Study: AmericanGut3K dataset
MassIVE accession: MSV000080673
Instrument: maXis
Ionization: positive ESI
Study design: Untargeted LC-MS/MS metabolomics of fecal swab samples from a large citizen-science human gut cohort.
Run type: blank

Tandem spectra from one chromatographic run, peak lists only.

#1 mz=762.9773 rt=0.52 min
236.0466	12
246.9209	15
267.9387	14
274.9364	13
351.9599	17
375.9668	13
393.9718	14
411.9356	10
413.9770	11
455.9988	13
457.9860	13
475.9966	12
477.9838	15
527.9161	13
540.0126	34
574.6616	10
582.0170	14
602.0241	71
657.9685	12
675.9714	14
677.9702	82
678.9623	30
689.6961	13
693.9721	13
695.9670	45
696.9667	14
700.9888	11
719.9449	12
719.9828	17
720.9598	13
721.9504	80
722.9688	27
738.9650	12
739.9680	100
740.9732	15
741.9623	13

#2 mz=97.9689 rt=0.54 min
75.9973	7
77.9994	32
81.9980	6
86.0088	8
87.0038	100
87.0444	7
96.0094	29
97.9709	20

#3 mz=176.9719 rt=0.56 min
91.0516	45
106.9918	100
119.0488	60
124.9699	43
128.9519	86
132.0020	41
134.9323	43
146.9160	52
150.0145	57
158.9722	55
160.9611	34
172.9487	31

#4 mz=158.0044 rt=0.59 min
78.9939	5
88.9816	10
97.0096	4
97.9704	7
100.9399	8
106.9921	100
107.9946	10
113.9622	9
114.9708	18
115.9367	5
115.9619	5
116.9753	68
117.9436	6
124.9679	10
125.0023	49
128.9506	60
130.0083	5
134.9894	9
135.9448	17
141.9597	4
143.9853	5
145.9409	11
146.9606	12
158.0028	50

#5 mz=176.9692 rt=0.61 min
90.9476	33
91.0557	36
106.9915	32
117.9352	38
119.0479	100
124.9660	30
130.9384	28
130.9629	41
132.9959	55
135.9697	22
138.9665	36
145.9389	30
148.9780	29
158.0018	28
158.9693	30
159.0084	24
159.9470	51
160.0059	26
167.0690	55

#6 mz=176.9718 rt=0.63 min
83.9395	30
84.9531	27
95.9771	49
104.0075	33
119.0477	100
124.9692	34
125.9617	66
128.9544	83
131.0036	34
132.0017	64
134.9518	34
146.9675	44
150.0121	33
153.9388	43
157.9746	39
159.9318	34
159.9535	29
176.9699	26

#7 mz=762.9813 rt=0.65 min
123.9988	8
194.9206	7
241.9538	8
249.8941	11
268.9183	10
284.8872	8
289.9402	7
290.9287	10
331.9546	7
351.9709	11
352.9150	7
357.8273	8
393.9689	13
428.6656	9
459.6635	7
477.9906	17
518.0070	13
520.0029	8
539.5999	9
540.0077	28
558.9144	7
602.0273	43
609.9399	7
617.3174	9
617.7466	7
622.0380	13
668.6434	7
677.9589	54
678.9599	10
694.9703	9
695.9651	19
719.9178	8
721.9553	75
723.9581	16
739.9623	100
740.9498	26

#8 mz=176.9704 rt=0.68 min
97.9691	18
102.9739	35
106.9940	36
119.0499	100
128.9477	22
129.1413	23
130.9886	19
132.9940	26
134.9587	27
134.9889	29
135.9229	24
135.9400	32
136.9371	25
140.9533	24
145.9355	29
149.0097	22
153.9582	15
154.9434	25
158.0036	73
158.9717	18
159.9411	26
163.0579	18
166.9472	23
167.0192	25
174.9967	18

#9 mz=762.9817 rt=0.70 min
164.9837	5
252.9315	5
292.9231	4
319.8610	4
351.9587	10
393.9641	10
435.9794	5
456.0620	4
473.0719	5
476.0100	5
517.9977	6
519.9938	6
540.0092	10
562.0039	5
589.6906	4
596.6624	4
602.0238	15
603.0208	4
615.6864	5
677.9590	20
678.9647	10
679.9590	4
693.9706	4
695.9810	22
719.9490	11
720.9611	9
721.9541	50
722.9525	19
737.9724	11
739.9610	100
740.9706	17
741.9770	6

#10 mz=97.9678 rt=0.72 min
77.0016	14
77.9979	6
82.9964	7
86.0058	9
86.8629	8
87.0041	100
90.9461	5
96.0127	10
97.9682	34

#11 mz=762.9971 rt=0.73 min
189.9614	6
206.9712	13
234.9806	6
250.9099	5
254.9305	8
269.9374	7
282.9589	8
284.8541	6
288.9364	6
309.9546	5
311.9521	9
315.9554	6
475.9942	6
477.9910	8
519.0112	6
519.9930	12
540.0110	15
564.0332	7
573.0800	7
582.0148	8
602.0196	28
655.9424	6
675.9929	7
677.9706	32
680.9277	6
695.9747	31
696.9670	15
697.9982	6
705.9877	9
719.9407	5
721.9524	100
722.9341	7
737.9554	7
739.9014	8
739.9630	87
740.9470	8

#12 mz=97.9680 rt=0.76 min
74.9511	5
77.9998	27
78.9843	4
87.0041	100
88.0034	7
96.0090	41
97.9687	20

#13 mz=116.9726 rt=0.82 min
74.9359	30
78.9961	33
88.0729	41
92.9469	50
106.9911	35
116.9695	100

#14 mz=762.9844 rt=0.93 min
174.9867	9
206.9687	8
250.9105	10
316.9452	11
331.9465	12
333.8456	8
354.8969	9
393.9704	22
413.9717	16
435.9858	12
457.0204	11
477.9986	22
498.0050	10
515.1309	10
518.0024	10
520.0126	17
539.9960	19
541.0197	27
564.0214	13
585.0972	9
602.0211	43
603.0413	11
622.0335	14
677.9634	67
678.9719	31
695.9750	43
712.9656	10
719.9395	13
720.9875	9
721.9519	72
722.9471	20
737.9626	14
739.8945	20
739.9630	100
740.9791	34
741.9484	20

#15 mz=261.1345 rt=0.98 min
116.9161	58
125.9780	42
146.9702	56
191.0560	42
202.9538	46
204.8877	67
218.8857	100
221.8219	77
237.8832	46
237.9506	49
238.9703	63

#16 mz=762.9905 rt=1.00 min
212.9147	12
229.9202	7
245.9354	8
247.9349	9
249.9359	9
307.8488	6
331.9565	16
336.8604	7
364.7751	7
393.9663	16
413.9733	7
455.9796	12
476.0015	8
538.0133	8
540.0031	29
541.0153	10
598.1624	7
602.0196	26
603.0421	8
668.2048	7
675.9515	12
677.9641	56
678.4182	7
678.9780	11
695.9763	40
696.9832	7
719.9034	8
719.9514	7
721.9634	37
722.9611	12
723.9562	9
737.9213	7
739.8545	8
739.9655	100
740.9702	23
741.9430	7

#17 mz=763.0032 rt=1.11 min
149.0024	8
164.9778	9
174.9801	9
191.9516	11
202.9761	7
210.9567	8
245.9117	7
248.9247	8
307.8307	7
311.9427	8
328.8517	8
336.9522	9
351.9610	8
370.8601	8
393.9698	10
396.9697	7
415.9705	8
518.0085	14
520.0009	14
540.0020	18
602.0225	76
657.9571	13
677.9682	33
678.9641	10
695.9828	28
696.9861	11
701.7668	8
701.9563	11
709.3495	7
721.9542	82
722.9670	9
737.9667	21
738.5489	9
739.9631	100
740.9702	40
741.9705	14

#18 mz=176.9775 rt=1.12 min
91.0560	37
106.9874	20
107.0865	24
112.0056	19
116.9728	30
117.9319	31
119.0483	100
124.9904	28
128.9500	78
130.9788	20
131.0035	32
132.0535	37
134.9192	18
135.9284	26
136.9307	43
141.9338	27
146.0409	32
150.0110	26
154.9404	26
158.0023	76
158.9708	37

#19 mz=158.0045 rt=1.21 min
78.9966	5
89.9380	6
106.9916	100
114.9707	12
116.9749	48
125.0015	48
126.0036	5
128.9511	55
129.9525	5
134.9853	12
135.9462	16
139.9606	4
141.9581	5
145.9414	6
146.9610	11
152.9914	5
158.0028	48

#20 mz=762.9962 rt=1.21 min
164.9827	9
174.9790	8
180.9263	7
193.0419	7
212.9167	9
226.9708	10
227.9409	9
248.9844	9
261.8883	7
295.9288	9
393.9667	36
395.9799	10
435.9824	10
444.9849	9
475.9933	13
477.9908	14
519.9978	11
540.0096	16
582.0121	13
602.0254	35
603.0216	11
677.9622	39
678.8439	9
678.9600	14
695.9747	31
696.6110	7
702.9401	8
721.8932	11
721.9530	82
722.9400	11
736.8901	8
739.9634	100
740.9648	28
741.9310	9
743.9319	11
759.0121	8

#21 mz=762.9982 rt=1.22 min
74.9993	6
126.9941	6
174.9801	11
227.9252	8
254.9396	6
294.9394	7
331.9533	9
351.9641	9
393.9860	9
413.9670	9
455.9891	7
473.9072	5
482.0239	6
533.7992	6
538.0253	8
540.0088	21
582.0074	7
602.0185	42
655.9770	5
657.9525	11
675.9747	8
676.6260	5
676.9903	7
677.9616	44
678.9617	9
685.2092	7
693.9524	12
695.9731	46
696.9747	9
719.9623	6
721.8809	11
721.9541	63
722.9607	13
739.9700	100
740.9694	28
741.9720	6

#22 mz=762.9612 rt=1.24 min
204.9837	10
212.9157	10
244.0374	8
246.9180	9
289.9808	7
313.9519	13
332.9677	8
393.9651	13
435.9858	11
455.9938	11
456.9954	8
457.9902	12
483.7051	7
506.4275	8
582.0189	10
602.0175	26
669.8757	8
675.9752	12
677.9570	36
679.9630	11
693.9598	8
695.9743	58
696.9758	15
701.9510	9
719.9662	13
721.8727	10
721.9488	97
722.9311	14
722.9649	20
724.9446	8
729.1919	8
738.9729	7
739.0201	10
739.9672	100
740.9786	24
757.9976	9

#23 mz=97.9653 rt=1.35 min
77.9984	46
82.9949	9
87.0038	100
88.0078	6
88.9310	11
89.0126	9
91.9446	7
96.0115	8

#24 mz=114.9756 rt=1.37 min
82.0194	20
90.9480	92
100.9434	100
103.0595	14
108.9583	47

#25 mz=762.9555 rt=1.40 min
229.9172	8
266.9558	6
268.9832	8
270.9893	6
288.9196	8
292.9209	8
309.9547	8
311.9518	8
344.8694	6
373.9665	12
393.9662	18
413.9837	7
423.9119	7
455.9844	6
457.9781	11
476.0003	10
477.9966	11
518.0104	10
538.0109	9
540.0208	19
602.0180	47
618.5851	7
657.9460	8
677.9658	49
678.9734	16
685.5886	7
695.9672	20
719.9507	14
721.8783	7
721.9449	73
722.9681	12
737.9315	10
737.9723	16
739.9606	100
740.9588	11
741.9116	7

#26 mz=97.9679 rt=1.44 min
77.9991	24
82.9959	7
84.9452	5
87.0043	100
88.8939	5
89.0075	9
96.0116	24
97.9700	25

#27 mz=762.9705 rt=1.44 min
212.9139	13
226.9256	7
252.9258	7
265.9551	8
273.2565	7
309.9437	10
327.8772	8
373.9566	8
393.9629	12
450.0755	6
477.9837	15
478.0944	6
496.3745	8
498.0043	8
539.0062	7
539.9979	12
602.0194	28
604.0024	7
622.0268	10
655.9361	13
677.9044	6
677.9653	44
678.8666	9
693.9886	6
694.9597	6
695.9738	19
717.2540	6
721.3006	7
721.9524	76
722.9537	16
723.9612	7
739.9180	16
739.9645	100
740.9607	8
741.9638	13
743.7864	7

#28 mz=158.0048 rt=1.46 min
74.9376	5
94.9704	6
95.9721	14
97.9707	6
106.9919	100
111.9698	7
113.9693	5
114.0143	6
114.0954	5
114.9715	6
115.9637	5
116.9758	48
117.9347	13
125.0000	34
126.9736	6
128.9504	84
129.9610	6
133.9767	8
134.9801	4
135.9442	25
136.9520	7
138.9630	7
139.9662	9
141.9583	8
145.9393	15
146.9606	16
153.9494	4
158.0020	64

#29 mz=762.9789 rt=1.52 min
207.9543	6
227.9686	7
246.9230	9
291.9469	13
311.9275	6
312.9306	7
331.3402	6
334.9380	10
373.9712	14
393.9735	9
453.9510	8
455.9853	12
457.9787	9
476.8906	9
477.9819	8
518.0103	10
520.0017	8
540.0156	13
582.0262	8
602.0146	15
675.9827	12
677.9600	26
678.9691	8
688.0125	10
695.9829	16
701.9534	8
707.6088	7
721.8961	9
721.9551	67
722.9703	9
723.9456	19
737.9307	10
737.9780	13
739.9637	100
740.9813	8
742.9761	12

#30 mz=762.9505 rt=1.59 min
143.0607	11
164.9856	9
174.9781	9
184.9643	10
210.9194	16
229.9223	10
269.9296	14
319.8629	12
329.9613	13
351.9637	11
396.0002	9
414.9389	11
435.9515	10
455.9808	17
463.7781	10
477.9864	23
488.5367	13
504.0021	10
505.0262	10
540.0023	25
602.0200	69
603.0140	23
622.0455	11
637.6576	10
677.9668	98
693.7352	12
695.9814	55
701.9565	15
719.9670	15
721.9517	74
722.9525	15
737.9601	17
739.9601	100
740.9615	32
743.9116	11
743.9989	10

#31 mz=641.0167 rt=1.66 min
229.9170	24
246.9168	32
307.9402	35
310.7608	30
319.7970	33
371.9100	26
376.7689	27
393.9729	33
395.7138	50
450.7489	32
461.1401	38
476.8135	32
488.7085	53
503.2564	38
513.7000	36
516.8248	30
521.9993	29
522.9936	26
527.9542	26
539.6744	44
548.7667	27
559.0286	29
561.8481	32
562.0167	76
578.2517	32
581.9678	38
582.0164	29
582.1728	26
583.3140	33
598.6824	26
602.0258	100
619.7130	27
622.0305	33

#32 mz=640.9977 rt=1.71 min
132.0856	52
188.9686	52
246.9236	27
298.9271	28
328.0104	93
332.7666	24
363.7170	24
391.8012	28
391.9750	25
414.2834	42
419.7139	34
424.7076	48
457.3427	70
474.7379	42
492.5946	43
501.9863	25
510.3998	54
528.3265	37
537.1528	49
559.6664	27
560.7481	33
580.6759	28
589.7071	31
594.6426	30
598.6835	30
601.0456	27
602.0255	73
615.7104	33
619.6453	31
619.9192	31
634.6682	31
640.9913	100

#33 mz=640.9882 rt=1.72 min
273.8694	31
283.9286	43
313.9503	46
326.8700	54
334.9469	24
344.7619	46
359.1629	27
363.0502	48
372.8578	45
401.2258	36
473.9373	31
490.9113	40
496.1764	25
532.3326	37
532.6892	24
536.6565	40
545.2834	43
549.3613	37
556.2225	48
576.5504	33
582.0119	37
595.5142	45
601.9561	34
602.0220	100
602.6485	37
615.7144	25
622.0137	36
633.1351	28

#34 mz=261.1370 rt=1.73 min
84.9569	8
152.9448	11
154.9305	5
219.9289	12
261.1349	100

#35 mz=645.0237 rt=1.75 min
347.0834	23
357.8914	18
377.9418	16
379.8308	16
453.6644	26
491.6897	16
499.6600	25
509.7662	17
516.7586	24
519.0062	31
546.6695	20
565.5385	25
582.2031	24
583.1445	25
603.0336	37
617.1712	15
619.9683	21
620.0657	17
625.6034	29
635.0121	22
642.3947	27
643.0479	32
645.0270	100

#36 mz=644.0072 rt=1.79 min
246.9236	2
256.8326	3
313.9498	2
327.8420	2
336.8669	2
348.1627	2
349.7302	2
379.7853	2
467.6699	4
478.7983	3
486.7662	3
496.6931	3
498.9070	2
507.6982	3
526.4106	5
561.2471	4
562.0043	2
583.0164	2
599.2056	2
601.9433	2
601.9827	2
602.0222	9
613.0222	3
624.6668	2
641.0014	11
641.5074	4
642.0231	4
642.4996	3
644.0098	100

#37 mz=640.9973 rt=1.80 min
228.9116	40
229.9180	42
243.9351	54
318.9915	62
348.9914	60
360.0054	50
369.8754	52
452.9001	35
463.0161	58
463.7019	46
467.8312	40
513.7702	35
518.0104	71
519.6732	38
520.7878	52
529.6663	42
575.7260	42
579.9897	54
582.0236	33
586.8685	40
599.9477	38
602.0082	46
613.8954	56
641.0021	100

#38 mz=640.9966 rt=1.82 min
248.9751	22
290.7982	22
307.9747	23
310.9988	28
313.7875	22
353.8023	40
354.0257	18
387.2299	39
388.7198	26
419.7514	22
435.9421	20
478.7012	17
499.5861	31
513.7645	29
526.7654	17
543.9508	18
547.8365	29
559.9493	24
582.0121	23
583.0137	19
585.7272	23
594.0624	34
594.6558	29
600.2386	25
600.6658	23
602.0237	80
603.0339	25
610.6453	33
611.9411	18
612.6371	28
617.6672	23
617.9865	26
619.8516	28
620.5724	17
636.1515	22
640.9999	100

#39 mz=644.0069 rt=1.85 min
158.1144	4
174.9144	3
243.8443	4
275.9997	3
294.1844	2
301.7559	3
311.9467	3
324.8313	3
341.2336	3
344.3240	5
363.2246	4
388.7023	3
435.9814	3
486.0706	4
495.3444	3
517.9893	3
530.8025	4
561.8159	2
562.2729	3
567.7114	3
568.9793	2
569.6101	4
586.9072	3
588.5352	3
600.3171	3
601.6397	2
601.8551	5
602.0306	4
620.9710	3
622.0243	5
622.2031	3
631.0013	3
641.0070	11
642.4738	4
644.0066	100

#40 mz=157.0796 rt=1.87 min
106.9922	100
116.9754	46
117.1000	6
125.0040	13
126.9562	5
128.9489	10
133.9786	5
134.9884	5
144.0711	10
152.9979	6
157.0826	11
